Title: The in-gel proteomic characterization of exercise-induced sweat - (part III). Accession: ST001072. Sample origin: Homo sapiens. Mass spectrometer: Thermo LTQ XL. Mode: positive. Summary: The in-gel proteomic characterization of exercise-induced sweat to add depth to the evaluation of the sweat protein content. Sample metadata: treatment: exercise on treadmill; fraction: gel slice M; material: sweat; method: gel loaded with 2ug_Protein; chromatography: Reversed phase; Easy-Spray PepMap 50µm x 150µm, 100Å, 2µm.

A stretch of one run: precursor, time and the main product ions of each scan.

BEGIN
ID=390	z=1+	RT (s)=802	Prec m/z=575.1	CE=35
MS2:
{481.2, 1000}, {307.1, 789}, {557.1, 388},
{291.1, 308}, {558.1, 272}, {556.5, 235},
{461.1, 230}, {566.0, 185}, {565.0, 132},
{555.0, 116}, {460.2, 84}, {480.0, 57},
{495.0, 54}, {482.2, 48}, {538.3, 46},
{484.0, 44}, {547.9, 43}, {540.6, 39},
{517.7, 36}, {479.1, 35}, {539.0, 35},
{509.2, 33}
END

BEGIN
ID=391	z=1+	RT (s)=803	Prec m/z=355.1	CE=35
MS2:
{267.0, 1000}, {285.0, 188}, {337.0, 65},
{339.1, 47}, {269.1, 44}
END

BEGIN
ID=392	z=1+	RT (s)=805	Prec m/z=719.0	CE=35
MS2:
{700.9, 1000}, {605.2, 471}, {702.0, 442},
{621.1, 376}, {622.2, 142}, {683.3, 95},
{658.4, 72}, {562.4, 66}, {604.5, 54},
{684.2, 52}, {612.1, 40}, {541.1, 35},
{623.2, 29}, {646.0, 26}, {603.1, 21},
{548.2, 21}
END

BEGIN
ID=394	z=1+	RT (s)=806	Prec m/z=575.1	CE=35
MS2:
{481.1, 1000}, {307.1, 747}, {557.2, 417},
{558.2, 380}, {291.2, 308}, {460.8, 299},
{556.4, 292}, {566.2, 156}, {565.4, 145},
{555.2, 119}, {459.8, 91}, {529.1, 69},
{538.7, 63}, {293.1, 62}, {486.3, 45},
{552.2, 42}, {483.9, 39}, {482.1, 39},
{517.5, 37}, {520.4, 37}, {541.1, 32},
{521.4, 32}
END

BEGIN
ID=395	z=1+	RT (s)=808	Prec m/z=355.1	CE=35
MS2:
{267.0, 1000}, {285.1, 145}, {337.1, 59},
{269.1, 50}, {339.2, 45}, {284.4, 25}
END

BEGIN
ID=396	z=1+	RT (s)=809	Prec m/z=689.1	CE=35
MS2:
{671.1, 1000}, {670.5, 177}, {414.2, 106},
{421.2, 76}, {403.4, 72}, {386.3, 66},
{668.7, 60}, {575.2, 57}, {560.7, 54},
{591.2, 47}, {590.3, 46}, {542.4, 41},
{653.2, 37}, {307.3, 37}, {616.3, 32},
{368.3, 31}, {672.3, 30}, {529.6, 30},
{654.0, 29}, {595.3, 29}, {609.2, 28},
{301.2, 28}
END

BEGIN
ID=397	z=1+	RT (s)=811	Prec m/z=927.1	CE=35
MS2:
{909.2, 1000}, {907.1, 424}, {908.3, 318},
{829.2, 255}, {890.7, 223}, {813.1, 191},
{659.3, 176}, {910.2, 156}, {641.0, 138},
{828.4, 111}, {658.4, 100}, {792.5, 98},
{878.5, 94}, {873.4, 89}, {812.3, 80},
{847.0, 79}, {836.1, 70}, {853.8, 69},
{605.1, 65}, {834.1, 62}, {871.3, 59},
{854.9, 54}
END

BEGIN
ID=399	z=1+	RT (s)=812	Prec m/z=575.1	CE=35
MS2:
{307.0, 1000}, {481.0, 757}, {556.9, 457},
{558.2, 363}, {461.0, 265}, {291.2, 232},
{566.3, 110}, {565.4, 108}, {557.5, 94},
{480.4, 76}, {555.1, 74}, {482.0, 55},
{460.3, 53}, {539.2, 52}, {525.8, 49},
{541.2, 49}, {530.1, 45}, {513.4, 43},
{548.1, 42}, {529.0, 40}, {544.8, 34},
{293.2, 33}
END

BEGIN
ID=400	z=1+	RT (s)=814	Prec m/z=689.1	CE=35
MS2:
{671.2, 1000}, {670.4, 395}, {653.2, 167},
{414.3, 166}, {518.3, 157}, {403.4, 147},
{560.4, 115}, {599.9, 113}, {405.0, 101},
{575.0, 101}, {368.4, 100}, {669.0, 81},
{307.1, 73}, {590.5, 56}, {591.2, 56},
{688.9, 54}, {680.6, 52}, {569.0, 51},
{598.0, 48}, {301.1, 48}, {386.3, 47},
{652.3, 47}
END

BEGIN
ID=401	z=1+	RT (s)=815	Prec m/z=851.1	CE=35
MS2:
{737.1, 1000}, {832.9, 264}, {736.3, 145},
{831.6, 58}, {830.3, 55}, {834.0, 54},
{753.1, 49}, {815.2, 39}, {716.1, 33},
{719.2, 32}, {623.1, 31}, {752.2, 31},
{582.1, 31}, {822.2, 31}, {832.2, 30},
{622.4, 23}, {816.3, 23}, {824.3, 21},
{780.0, 21}, {786.7, 20}
END

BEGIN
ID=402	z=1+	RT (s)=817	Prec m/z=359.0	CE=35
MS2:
{341.1, 1000}, {269.0, 223}, {270.1, 195},
{323.0, 146}, {271.0, 128}, {268.1, 87},
{342.2, 64}, {326.9, 63}, {315.2, 62},
{147.1, 62}, {175.1, 60}, {288.1, 51},
{343.1, 27}, {287.1, 25}, {350.7, 24},
{358.8, 21}
END

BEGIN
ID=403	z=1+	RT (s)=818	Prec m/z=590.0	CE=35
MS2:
{321.9, 1000}, {279.1, 284}, {571.3, 201},
{572.2, 182}, {278.0, 94}, {245.1, 76},
{581.3, 39}, {570.4, 33}, {413.0, 28},
{412.4, 24}, {573.1, 23}, {475.3, 22},
{304.1, 21}, {579.7, 21}
END

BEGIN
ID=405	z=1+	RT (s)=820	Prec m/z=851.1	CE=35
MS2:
{737.2, 1000}, {832.8, 273}, {736.3, 208},
{833.5, 125}, {831.8, 105}, {753.1, 76},
{623.0, 52}, {752.3, 51}, {583.1, 51},
{814.7, 46}, {735.5, 44}, {754.0, 33},
{820.0, 33}, {719.0, 30}, {829.8, 29},
{582.1, 29}, {827.7, 29}, {777.4, 27},
{830.9, 25}, {760.1, 25}, {815.4, 25},
{792.6, 24}
END

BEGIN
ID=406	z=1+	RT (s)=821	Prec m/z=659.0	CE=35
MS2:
{641.2, 1000}, {640.6, 542}, {639.2, 401},
{447.9, 271}, {459.4, 260}, {638.2, 224},
{460.3, 122}, {642.3, 120}, {623.1, 111},
{588.4, 102}, {605.2, 100}, {614.0, 93},
{521.7, 80}, {560.4, 80}, {568.0, 79},
{389.1, 78}, {594.4, 74}, {549.8, 72},
{429.3, 72}, {546.1, 64}, {483.0, 64},
{599.3, 62}
END

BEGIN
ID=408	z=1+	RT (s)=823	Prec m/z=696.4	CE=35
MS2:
{679.6, 1000}, {678.6, 992}, {662.6, 92},
{661.6, 72}, {497.5, 55}, {226.1, 49},
{618.5, 43}, {522.4, 29}, {660.8, 20}
END

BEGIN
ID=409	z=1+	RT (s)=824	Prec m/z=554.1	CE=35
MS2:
{536.3, 1000}, {537.1, 623}, {455.7, 483},
{544.5, 424}, {535.1, 421}, {545.4, 361},
{521.1, 218}, {456.4, 216}, {293.0, 184},
{474.1, 180}, {457.2, 146}, {511.1, 146},
{494.3, 133}, {508.4, 127}, {465.0, 120},
{530.4, 111}, {542.4, 90}, {518.4, 90},
{440.0, 87}, {491.3, 84}, {504.7, 84},
{425.7, 83}
END

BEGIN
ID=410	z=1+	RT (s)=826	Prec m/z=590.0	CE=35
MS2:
{322.0, 1000}, {279.0, 361}, {321.4, 236},
{571.1, 203}, {572.1, 170}, {278.0, 138},
{245.0, 65}, {304.0, 63}, {412.9, 47},
{573.2, 38}, {499.1, 32}, {476.0, 32},
{188.0, 27}, {320.0, 24}, {234.9, 21}
END

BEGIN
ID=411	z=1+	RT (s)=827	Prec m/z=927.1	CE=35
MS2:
{909.4, 1000}, {908.7, 683}, {907.2, 646},
{891.0, 552}, {659.2, 430}, {829.3, 332},
{812.9, 281}, {906.4, 274}, {835.6, 267},
{658.3, 224}, {828.3, 180}, {657.6, 154},
{640.4, 136}, {791.1, 122}, {748.8, 107},
{660.2, 99}, {792.9, 99}, {889.3, 98},
{868.9, 96}, {830.2, 87}, {623.0, 81},
{621.9, 78}
END

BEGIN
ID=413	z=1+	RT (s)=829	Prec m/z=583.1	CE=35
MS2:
{566.1, 1000}
END

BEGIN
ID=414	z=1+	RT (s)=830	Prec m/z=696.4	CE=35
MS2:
{679.5, 1000}, {678.5, 935}, {662.6, 102},
{497.3, 71}, {661.5, 69}, {618.5, 50},
{226.2, 35}, {645.6, 24}, {522.4, 22},
{619.5, 21}, {660.5, 20}
END

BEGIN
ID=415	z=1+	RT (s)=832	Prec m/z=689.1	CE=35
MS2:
{670.5, 1000}, {403.4, 677}, {560.4, 552},
{671.2, 539}, {414.3, 443}, {386.2, 306},
{369.2, 276}, {653.5, 268}, {518.5, 267},
{368.3, 231}, {396.2, 200}, {275.3, 189},
{312.3, 176}, {421.1, 158}, {405.0, 131},
{542.3, 117}, {301.2, 116}, {575.2, 110},
{307.1, 109}, {257.3, 108}, {524.6, 98},
{286.2, 97}
END

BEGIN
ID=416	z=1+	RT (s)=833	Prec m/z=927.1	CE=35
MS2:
{909.2, 1000}, {659.3, 375}, {658.6, 329},
{907.1, 327}, {908.3, 271}, {891.4, 246},
{828.7, 232}, {660.3, 171}, {641.2, 159},
{853.9, 156}, {893.0, 137}, {812.7, 134},
{910.0, 126}, {623.2, 101}, {872.9, 86},
{793.0, 80}, {865.2, 79}, {836.1, 78},
{560.5, 65}, {876.7, 59}, {843.2, 59},
{640.1, 58}
END

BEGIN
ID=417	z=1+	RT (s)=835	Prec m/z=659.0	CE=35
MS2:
{640.8, 1000}, {641.7, 301}, {545.0, 170},
{577.2, 167}, {646.2, 158}, {568.2, 146},
{637.9, 146}, {647.2, 134}, {585.8, 117},
{639.3, 115}, {610.5, 109}, {319.2, 108},
{460.5, 105}, {459.5, 100}, {285.2, 95},
{390.2, 94}, {281.3, 91}, {567.3, 89},
{612.2, 87}, {542.8, 84}, {462.5, 82},
{611.4, 81}
END

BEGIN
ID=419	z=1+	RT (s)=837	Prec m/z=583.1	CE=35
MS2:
{566.1, 1000}, {476.1, 21}
END

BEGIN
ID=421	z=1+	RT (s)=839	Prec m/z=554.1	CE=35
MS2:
{542.2, 1000}, {544.7, 882}, {536.9, 707},
{536.0, 700}, {500.2, 557}, {535.3, 512},
{440.1, 510}, {506.0, 503}, {456.3, 466},
{507.7, 419}, {537.6, 341}, {545.9, 263},
{501.1, 261}, {489.0, 200}, {533.9, 198},
{463.3, 192}, {496.1, 190}, {455.2, 182},
{520.5, 169}, {518.8, 157}, {532.1, 153},
{465.7, 146}
END

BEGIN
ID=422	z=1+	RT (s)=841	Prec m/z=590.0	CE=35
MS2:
{321.9, 1000}, {279.1, 297}, {278.0, 120},
{244.9, 64}, {572.3, 57}, {571.4, 49},
{412.9, 47}, {304.0, 24}
END

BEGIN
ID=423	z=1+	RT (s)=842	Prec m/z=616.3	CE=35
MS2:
{390.2, 1000}, {598.4, 236}, {599.3, 193},
{442.2, 164}, {373.4, 154}, {424.2, 133},
{572.5, 80}, {538.4, 64}, {564.4, 50},
{372.4, 46}, {379.2, 43}, {554.4, 42},
{487.4, 41}, {311.3, 41}, {355.2, 39},
{276.3, 36}, {571.9, 34}, {581.3, 30},
{259.2, 30}, {521.3, 29}, {439.1, 29},
{396.2, 29}
END

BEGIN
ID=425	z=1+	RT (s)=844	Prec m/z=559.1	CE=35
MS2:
{291.0, 1000}, {465.2, 83}, {445.0, 64},
{541.4, 33}
END

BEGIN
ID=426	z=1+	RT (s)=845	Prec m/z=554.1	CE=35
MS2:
{536.2, 1000}, {505.9, 940}, {542.2, 748},
{537.5, 652}, {535.3, 355}, {494.4, 341},
{500.2, 338}, {456.1, 334}, {531.5, 291},
{504.7, 249}, {511.6, 248}, {468.1, 245},
{454.6, 215}, {397.9, 186}, {519.2, 174},
{491.4, 158}, {440.2, 157}, {539.2, 156},
{293.1, 153}, {453.6, 149}, {506.8, 146},
{410.3, 145}
END

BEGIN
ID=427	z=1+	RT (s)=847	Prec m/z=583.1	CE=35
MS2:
{566.1, 1000}, {564.3, 27}, {562.0, 26},
{476.1, 22}
END

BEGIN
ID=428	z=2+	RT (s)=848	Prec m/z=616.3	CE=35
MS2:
{390.2, 1000}, {598.4, 242}, {373.3, 182},
{599.4, 180}, {442.3, 166}, {424.3, 140},
{572.3, 85}, {276.3, 54}, {538.2, 46},
{581.3, 44}, {539.3, 41}, {554.5, 40},
{397.2, 37}, {372.3, 36}, {439.1, 35},
{311.2, 35}, {521.4, 34}, {346.4, 34},
{259.3, 34}, {487.2, 34}, {488.3, 33},
{396.4, 33}
END

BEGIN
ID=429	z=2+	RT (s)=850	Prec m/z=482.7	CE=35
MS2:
{348.8, 1000}, {465.2, 501}, {464.4, 293},
{466.5, 155}, {473.2, 153}, {447.4, 140},
{448.3, 130}, {437.4, 124}, {696.8, 105},
{474.3, 91}, {468.2, 88}, {651.0, 81},
{446.7, 75}, {438.4, 68}, {321.2, 67},
{339.6, 62}, {421.3, 53}, {175.2, 53},
{449.2, 52}, {252.0, 50}, {157.4, 49},
{457.5, 43}
END

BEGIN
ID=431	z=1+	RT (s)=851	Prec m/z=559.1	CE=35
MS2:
{291.1, 1000}, {464.9, 34}, {445.0, 21},
{541.3, 20}
END

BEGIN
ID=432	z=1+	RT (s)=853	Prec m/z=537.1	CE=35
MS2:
{269.0, 1000}, {252.1, 523}, {528.0, 143},
{515.9, 128}, {251.3, 119}, {403.2, 101},
{519.2, 76}, {293.2, 57}, {521.1, 53},
{519.9, 52}, {502.1, 48}, {402.2, 43},
{226.2, 41}, {447.0, 40}, {501.4, 38},
{446.0, 36}, {521.9, 35}, {399.0, 34},
{497.8, 33}, {529.0, 33}, {517.0, 32},
{527.1, 31}
END

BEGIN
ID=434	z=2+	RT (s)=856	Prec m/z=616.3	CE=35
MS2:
{390.2, 1000}, {598.5, 200}, {373.2, 175},
{442.3, 170}, {572.3, 140}, {599.5, 119},
{424.2, 110}, {554.3, 71}, {538.3, 50},
{581.3, 45}, {356.3, 41}, {355.1, 41},
{276.2, 39}, {346.3, 37}, {259.3, 37},
{372.2, 36}, {564.2, 35}, {597.7, 33},
{379.3, 33}, {341.2, 33}, {488.5, 31},
{487.4, 30}
END

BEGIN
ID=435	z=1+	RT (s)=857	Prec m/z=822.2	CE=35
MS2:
{801.8, 1000}, {792.5, 437}, {807.5, 381},
{806.9, 284}, {804.3, 267}, {805.7, 240},
{787.3, 122}, {797.8, 110}, {724.1, 103},
{687.8, 96}, {803.2, 96}, {717.5, 74},
{743.1, 72}, {551.4, 70}, {779.4, 58},
{786.4, 55}, {800.1, 52}, {788.3, 51},
{783.7, 51}, {761.6, 47}, {694.8, 46},
{445.9, 46}
END

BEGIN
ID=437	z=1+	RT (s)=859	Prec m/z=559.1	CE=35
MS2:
{291.1, 1000}, {541.5, 26}, {549.6, 25},
{445.1, 24}, {465.1, 21}
END

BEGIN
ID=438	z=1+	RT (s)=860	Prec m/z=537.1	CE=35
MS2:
{269.1, 1000}, {252.1, 569}, {521.2, 104},
{520.3, 101}, {519.3, 86}, {525.7, 74},
{502.5, 69}, {492.5, 58}, {293.0, 55},
{522.1, 38}, {427.4, 38}, {403.2, 38},
{528.0, 37}, {509.9, 34}, {507.5, 32},
{251.0, 30}, {481.7, 30}, {516.7, 28},
{504.1, 26}, {280.9, 25}, {511.5, 25},
{494.4, 24}
END

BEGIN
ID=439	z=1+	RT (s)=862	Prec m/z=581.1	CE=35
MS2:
{563.0, 1000}, {564.1, 798}, {545.0, 182},
{561.1, 176}, {562.3, 142}, {546.0, 121},
{569.4, 80}, {293.1, 75}, {313.2, 69},
{571.9, 64}, {331.0, 62}, {295.1, 52},
{446.2, 36}, {312.3, 35}, {294.3, 28},
{447.3, 25}, {574.2, 24}, {527.0, 20}
END

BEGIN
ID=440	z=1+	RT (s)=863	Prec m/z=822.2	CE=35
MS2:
{804.2, 1000}, {796.2, 351}, {807.1, 314},
{802.5, 265}, {721.4, 116}, {805.0, 112},
{798.0, 109}, {553.5, 107}, {723.3, 101},
{624.7, 99}, {697.4, 93}, {724.2, 89},
{293.0, 76}, {779.4, 69}, {742.2, 65},
{637.5, 57}, {677.4, 54}, {568.6, 52},
{714.9, 50}, {808.4, 49}, {759.1, 47},
{641.8, 45}
END

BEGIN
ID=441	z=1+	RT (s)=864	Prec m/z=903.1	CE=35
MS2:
{635.1, 1000}, {887.8, 973}, {885.3, 685},
{636.2, 446}, {561.9, 270}, {886.2, 269},
{619.2, 258}, {805.4, 214}, {617.1, 194},
{757.3, 166}, {775.2, 157}, {884.7, 143},
{877.0, 135}, {633.9, 134}, {696.8, 112},
{866.5, 110}, {703.1, 104}, {738.9, 103},
{450.9, 101}, {725.8, 92}, {632.4, 79},
{797.7, 77}
END

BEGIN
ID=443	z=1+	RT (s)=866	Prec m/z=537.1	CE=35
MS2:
{269.1, 1000}, {252.0, 406}, {519.8, 163},
{521.1, 75}, {518.3, 74}, {292.9, 72},
{251.0, 68}, {522.0, 58}, {520.4, 48},
{234.2, 46}, {209.2, 41}, {516.0, 39},
{502.4, 37}, {504.6, 36}, {485.2, 35},
{505.7, 34}, {493.0, 29}, {424.6, 29},
{527.2, 27}, {397.3, 27}, {448.0, 26},
{495.4, 25}
END

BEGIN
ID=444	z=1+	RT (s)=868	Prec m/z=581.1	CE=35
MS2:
{563.2, 1000}, {564.1, 779}, {562.5, 251},
{561.0, 229}, {545.1, 221}, {331.0, 105},
{546.1, 89}, {293.1, 67}, {559.2, 39},
{295.1, 38}, {313.1, 35}, {571.5, 29},
{472.2, 21}
END

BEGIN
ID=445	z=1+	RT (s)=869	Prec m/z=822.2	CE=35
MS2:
{805.3, 1000}, {800.8, 938}, {804.0, 912},
{803.0, 591}, {796.1, 356}, {724.0, 120},
{678.1, 101}, {777.2, 92}, {763.7, 88},
{653.9, 79}, {813.8, 73}, {551.6, 69},
{640.5, 67}, {753.5, 66}, {610.5, 65},
{657.5, 59}, {722.6, 58}, {685.7, 58},
{801.6, 56}, {714.7, 55}, {469.4, 51},
{568.5, 49}
END

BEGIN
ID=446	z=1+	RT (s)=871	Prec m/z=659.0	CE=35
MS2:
{641.2, 1000}, {640.4, 937}, {530.4, 543},
{639.0, 498}, {585.1, 443}, {459.4, 435},
{597.0, 407}, {557.3, 333}, {623.5, 291},
{601.5, 285}, {431.6, 277}, {642.3, 242},
{624.6, 221}, {594.3, 218}, {633.1, 205},
{433.2, 191}, {622.6, 189}, {398.3, 183},
{606.4, 180}, {343.4, 178}, {391.3, 175},
{580.9, 172}
END

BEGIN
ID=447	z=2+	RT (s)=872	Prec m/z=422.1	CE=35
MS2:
{288.1, 1000}, {307.0, 878}, {308.1, 182},
{378.2, 40}, {404.0, 34}, {349.2, 29},
{323.8, 22}
END

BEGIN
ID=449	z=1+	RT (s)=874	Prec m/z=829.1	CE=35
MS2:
{811.1, 1000}, {813.7, 550}, {814.4, 475},
{560.5, 95}, {730.9, 70}, {786.4, 52},
{785.3, 48}, {793.7, 46}, {810.4, 46},
{764.5, 43}, {532.5, 40}, {815.9, 37},
{777.7, 35}, {589.7, 32}, {700.4, 31},
{789.2, 31}, {713.9, 31}, {794.4, 30},
{806.0, 29}, {526.5, 26}, {464.4, 25},
{672.5, 25}
END

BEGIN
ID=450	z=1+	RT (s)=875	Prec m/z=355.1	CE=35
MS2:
{267.0, 1000}, {285.0, 178}, {339.1, 44},
{269.1, 33}
END

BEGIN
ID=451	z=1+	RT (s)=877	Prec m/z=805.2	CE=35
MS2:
{788.9, 1000}, {786.7, 686}, {790.3, 594},
{787.6, 302}, {740.4, 215}, {790.9, 113},
{769.5, 100}, {741.5, 93}, {775.9, 85},
{639.3, 72}, {690.5, 70}, {360.3, 68},
{707.4, 59}, {691.2, 57}, {536.6, 51},
{537.3, 51}, {747.5, 41}, {385.8, 39},
{503.4, 38}, {303.3, 38}, {342.4, 38},
{779.1, 38}
END

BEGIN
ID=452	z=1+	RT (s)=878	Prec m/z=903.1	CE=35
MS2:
{885.2, 1000}, {888.0, 959}, {635.1, 353},
{636.3, 238}, {868.2, 184}, {619.0, 171},
{562.3, 167}, {769.0, 155}, {886.1, 147},
{877.7, 115}, {866.6, 111}, {874.5, 100},
{634.5, 98}, {787.3, 98}, {541.3, 88},
{759.4, 85}, {852.1, 80}, {365.9, 77},
{882.8, 76}, {879.8, 73}, {599.3, 72},
{725.5, 62}
END

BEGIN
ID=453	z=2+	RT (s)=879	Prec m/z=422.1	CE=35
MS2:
{288.1, 1000}, {307.0, 618}, {308.1, 153},
{349.3, 22}
END

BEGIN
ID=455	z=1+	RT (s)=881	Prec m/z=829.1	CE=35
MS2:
{813.8, 1000}, {811.5, 938}, {807.7, 580},
{810.5, 142}, {792.6, 111}, {786.5, 110},
{714.5, 95}, {694.6, 89}, {808.6, 65},
{815.8, 63}, {777.4, 55}, {778.2, 54},
{709.7, 53}, {820.3, 42}, {683.5, 36},
{544.6, 36}, {802.3, 33}, {704.0, 31},
{710.7, 30}, {700.3, 28}, {743.4, 27},
{443.2, 23}
END

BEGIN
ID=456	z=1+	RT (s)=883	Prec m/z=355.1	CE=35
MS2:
{267.0, 1000}, {284.9, 148}, {339.1, 34},
{269.1, 22}
END

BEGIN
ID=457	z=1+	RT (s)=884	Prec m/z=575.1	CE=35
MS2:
{307.0, 1000}, {557.9, 827}, {481.1, 136},
{291.2, 122}, {557.1, 119}, {289.2, 117},
{556.2, 112}, {540.9, 99}, {440.4, 94},
{484.3, 74}, {566.9, 73}, {332.6, 57},
{527.4, 56}, {501.6, 55}, {301.2, 53},
{538.5, 52}, {457.5, 50}, {437.6, 49},
{560.4, 46}, {477.3, 45}, {448.1, 44},
{514.5, 44}
END

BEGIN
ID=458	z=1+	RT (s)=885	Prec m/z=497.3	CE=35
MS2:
{272.3, 1000}, {480.5, 961}, {255.2, 838},
{479.5, 535}, {212.2, 448}, {254.1, 380},
{226.2, 311}, {305.3, 309}, {175.2, 227},
{463.4, 185}, {394.4, 180}, {352.4, 132},
{462.3, 120}, {400.3, 82}, {323.3, 78},
{411.3, 73}, {194.3, 71}, {158.1, 71},
{437.4, 68}, {366.4, 57}, {461.4, 57},
{382.4, 56}
END

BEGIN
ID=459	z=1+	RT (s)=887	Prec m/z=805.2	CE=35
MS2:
{787.6, 1000}, {786.9, 989}, {792.3, 750},
{788.6, 532}, {796.1, 404}, {639.2, 402},
{782.1, 396}, {740.3, 386}, {781.5, 331},
{741.7, 327}, {779.1, 315}, {753.6, 258},
{770.3, 236}, {780.4, 195}, {759.3, 178},
{640.3, 175}, {774.7, 174}, {761.6, 167},
{707.0, 165}, {672.5, 164}, {303.2, 137},
{276.5, 126}
END

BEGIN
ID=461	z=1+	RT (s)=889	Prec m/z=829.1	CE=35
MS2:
{813.0, 1000}, {810.5, 227}, {811.5, 224},
{764.4, 156}, {799.0, 99}, {780.5, 87},
{789.4, 82}, {815.3, 64}, {798.3, 62},
{623.4, 59}, {805.1, 54}, {320.1, 53},
{794.7, 51}, {537.6, 44}, {743.2, 42},
{777.5, 38}, {538.4, 35}, {768.4, 35},
{545.4, 35}, {397.4, 33}, {483.3, 33},
{520.6, 32}
END

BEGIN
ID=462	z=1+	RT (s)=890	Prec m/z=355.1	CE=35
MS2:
{267.0, 1000}, {284.9, 152}, {339.1, 42},
{269.2, 24}
END

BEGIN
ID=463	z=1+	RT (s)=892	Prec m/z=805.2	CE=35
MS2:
{779.9, 1000}, {787.5, 657}, {788.1, 353},
{786.5, 310}, {740.8, 218}, {741.5, 188},
{776.2, 181}, {670.4, 143}, {511.1, 120},
{690.5, 107}, {553.9, 107}, {770.3, 97},
{506.7, 97}, {733.8, 92}, {622.5, 86},
{648.5, 79}, {727.3, 74}, {775.1, 71},
{707.1, 65}, {769.3, 63}, {450.3, 55},
{723.7, 52}
END

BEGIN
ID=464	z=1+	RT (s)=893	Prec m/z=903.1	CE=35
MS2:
{875.9, 1000}, {883.9, 840}, {885.6, 747},
{634.9, 541}, {888.7, 285}, {636.2, 267},
{886.6, 208}, {577.3, 146}, {619.0, 129},
{717.6, 125}, {562.0, 118}, {860.7, 114},
{633.9, 112}, {845.3, 110}, {789.1, 104},
{686.3, 99}, {867.1, 82}, {877.5, 73},
{483.1, 58}, {722.1, 55}, {617.0, 54},
{810.1, 52}
END

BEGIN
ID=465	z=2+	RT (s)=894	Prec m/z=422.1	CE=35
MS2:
{288.1, 1000}, {307.0, 500}, {308.2, 132},
{404.3, 22}, {412.8, 22}, {378.2, 21}
END

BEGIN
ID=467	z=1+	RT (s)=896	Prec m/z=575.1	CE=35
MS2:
{307.0, 1000}, {557.4, 592}, {558.2, 408},
{289.3, 216}, {556.2, 197}, {552.7, 143},
{563.2, 137}, {481.2, 108}, {539.2, 107},
{513.1, 83}, {300.2, 82}, {440.3, 68},
{566.0, 67}, {522.0, 63}, {559.4, 62},
{548.2, 59}, {531.0, 58}, {554.0, 56},
{544.2, 52}, {526.3, 51}, {541.3, 50},
{538.2, 49}
END

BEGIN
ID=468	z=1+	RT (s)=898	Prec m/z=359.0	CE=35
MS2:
{341.0, 1000}, {269.0, 208}, {270.0, 193},
{147.0, 158}, {271.0, 119}, {327.0, 112},
{349.7, 82}, {323.0, 70}, {342.1, 59},
{358.8, 56}, {130.1, 56}, {268.0, 54},
{350.5, 52}, {322.2, 39}, {175.1, 38},
{289.2, 37}, {287.0, 36}, {288.1, 36},
{343.0, 31}, {234.2, 28}, {129.1, 28},
{331.2, 23}
END
